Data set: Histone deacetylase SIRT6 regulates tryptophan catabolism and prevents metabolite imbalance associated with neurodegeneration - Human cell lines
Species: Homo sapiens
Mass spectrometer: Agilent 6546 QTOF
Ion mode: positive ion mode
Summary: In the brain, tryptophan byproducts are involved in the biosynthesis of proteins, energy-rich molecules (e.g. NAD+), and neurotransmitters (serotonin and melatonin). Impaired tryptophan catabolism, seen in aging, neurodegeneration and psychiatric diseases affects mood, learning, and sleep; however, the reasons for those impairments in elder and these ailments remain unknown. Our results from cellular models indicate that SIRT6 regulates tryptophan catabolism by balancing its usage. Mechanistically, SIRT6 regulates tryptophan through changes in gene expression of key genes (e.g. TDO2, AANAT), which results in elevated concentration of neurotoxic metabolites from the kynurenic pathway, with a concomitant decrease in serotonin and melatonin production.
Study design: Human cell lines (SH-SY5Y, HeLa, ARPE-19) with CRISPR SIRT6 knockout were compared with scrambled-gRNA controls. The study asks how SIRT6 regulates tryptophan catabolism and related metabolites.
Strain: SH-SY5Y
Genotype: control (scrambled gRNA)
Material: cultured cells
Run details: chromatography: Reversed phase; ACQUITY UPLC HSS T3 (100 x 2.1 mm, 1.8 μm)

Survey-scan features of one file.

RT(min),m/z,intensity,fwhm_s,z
1.85,274.953,5.2e4,5,-
1.85,230.095,4.6e4,6,-
1.85,133.032,4.2e4,4,-
1.85,147.085,3.6e4,18,-
1.85,172.040,3.2e4,5,-
1.85,116.078,3.1e4,21,-
1.85,262.128,2.3e4,5,-
1.87,132.065,1.1e5,11,-
1.87,153.100,6.2e4,6,-
1.87,194.048,4.7e4,9,-
1.87,765.974,3.6e4,5,-
1.87,216.029,3.4e4,9,-
1.87,134.117,3.1e4,5,-
1.87,787.956,2.8e4,5,-
1.87,743.992,2.6e4,5,-
1.87,220.070,2.4e4,9,-
1.87,551.939,2.4e4,8,-
1.87,888.041,2.0e4,5,-
1.87,809.937,2.0e4,5,-
1.89,289.930,1.2e5,6,-
1.89,382.996,1.0e5,5,-
1.89,291.927,8.3e4,5,-
1.89,247.128,5.8e4,8,-
1.89,410.004,5.5e4,6,-
1.89,493.981,4.9e4,8,-
1.89,347.889,4.2e4,5,-
1.89,645.006,4.2e4,4,-
1.89,189.987,4.0e4,5,-
1.89,247.946,3.8e4,5,-
1.89,442.952,3.4e4,4,-
1.89,362.985,2.8e4,10,-
1.89,407.844,2.4e4,5,-
1.89,405.847,1.9e4,5,-
1.89,305.904,1.8e4,5,-
1.89,465.803,1.6e4,4,-
1.89,269.110,1.5e4,5,-
1.89,384.966,1.4e4,15,-
1.91,681.008,1.1e5,6,1
1.91,724.972,1.0e5,6,1
1.91,192.961,9.2e4,6,-
1.91,84.044,8.3e4,5,-
1.91,168.005,7.9e4,6,-
1.91,286.027,7.8e4,5,-
1.91,746.954,6.1e4,8,1
1.91,623.024,5.8e4,5,-
1.91,825.057,4.8e4,5,-
1.91,601.042,4.6e4,5,-
1.91,978.994,3.7e4,6,1
1.91,101.059,3.5e4,8,-
1.91,517.064,3.2e4,5,-
1.91,194.958,3.2e4,6,-
1.91,250.920,2.9e4,8,-
1.91,332.094,2.8e4,13,-
1.91,897.978,2.8e4,5,-
1.91,803.075,2.6e4,5,-
1.91,131.061,2.3e4,5,-
1.91,883.017,2.3e4,5,-
1.91,100.076,2.0e4,10,-
1.91,561.028,1.9e4,5,-
1.91,252.917,1.8e4,9,-
1.93,388.022,1.0e5,9,-
1.93,173.092,6.6e4,6,-
1.93,873.035,5.5e4,6,-
1.93,895.017,5.0e4,6,-
1.93,360.032,5.0e4,5,-
1.93,916.999,3.6e4,6,-
1.93,957.012,3.1e4,6,-
1.93,938.980,2.7e4,8,-
1.93,184.058,2.3e4,6,-
1.93,382.014,2.3e4,5,-
1.93,204.086,2.3e4,9,-
1.93,804.912,2.3e4,9,1
1.93,960.961,1.6e4,8,-
1.93,612.999,1.5e4,8,-
1.95,545.957,2.8e4,16,-
1.95,228.098,2.4e4,5,-
1.95,146.092,2.2e4,5,-
1.95,280.091,2.2e4,33,-
1.95,126.066,1.7e4,6,-
1.97,190.071,1.1e5,6,1
1.97,349.061,1.1e5,5,-
1.97,371.043,5.1e4,5,-
1.97,132.085,3.6e4,23,-
1.97,731.992,3.5e4,18,1
1.97,255.097,3.5e4,6,-
1.97,343.053,2.9e4,5,-
1.97,878.038,2.3e4,5,-
1.97,393.025,1.7e4,8,-
1.97,267.108,1.5e4,6,-
1.97,922.001,1.4e4,9,-
1.99,175.119,4.9e4,36,-
1.99,189.179,2.3e4,14,-
1.99,789.950,2.1e4,13,-
1.99,219.133,1.9e4,5,-
1.99,206.152,1.8e4,8,-
1.99,128.070,1.7e4,9,-
1.99,727.820,1.5e4,9,-
2.01,129.102,1.2e5,6,-
2.01,711.847,8.1e4,10,1
2.01,242.642,7.4e4,6,2
